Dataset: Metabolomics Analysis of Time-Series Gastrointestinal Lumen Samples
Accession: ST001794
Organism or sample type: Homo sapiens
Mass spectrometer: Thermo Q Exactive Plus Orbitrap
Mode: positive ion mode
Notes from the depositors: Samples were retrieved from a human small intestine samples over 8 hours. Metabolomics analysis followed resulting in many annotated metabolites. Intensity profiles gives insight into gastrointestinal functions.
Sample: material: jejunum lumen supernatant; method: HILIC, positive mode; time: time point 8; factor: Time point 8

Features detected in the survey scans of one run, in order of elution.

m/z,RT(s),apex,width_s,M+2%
69.0337,514,6.7e5,3,-
307.1033,514,4.9e5,3,-
99.0443,514,4.3e5,3,-
90.0358,514,3.9e5,3,-
300.1564,514,3.7e5,5,-
352.1988,514,3.6e5,8,-
109.0287,514,3.4e5,3,-
225.1166,514,2.8e5,7,-
72.0810,514,1.5e6,4,-
75.1000,514,1.4e6,2,-
545.2944,514,7.4e5,3,-
262.1408,514,4.8e5,2,-
366.2148,514,3.7e5,6,-
170.0968,514,2.8e5,104,-
575.2310,515,5.2e5,3,-
567.2766,515,4.2e5,4,-
303.1195,515,3.6e5,3,-
367.6999,515,3.6e5,4,-
91.2746,515,3.2e5,6,-
274.1405,515,2.6e5,5,-
458.2523,515,9.6e5,8,-
245.1140,516,2.4e6,3,-
734.3928,516,7.2e5,3,-
396.1866,516,2.9e5,4,-
214.0367,516,2.8e5,2,-
191.1032,516,2.0e6,3,-
341.1830,516,1.2e6,9,-
214.1466,516,6.4e5,3,-
310.1405,516,6.1e5,3,-
391.2371,516,5.7e5,4,-
306.1668,518,8.7e5,3,-
337.1116,518,8.2e5,3,-
287.2450,518,7.1e5,3,-
214.0324,518,6.5e5,23,-
72.0810,518,1.5e6,8,-
134.1179,518,5.7e5,51,-
214.0711,518,2.7e5,34,-
367.1224,519,3.2e5,4,-
707.2235,519,1.3e6,4,8
645.3587,519,6.5e5,3,-
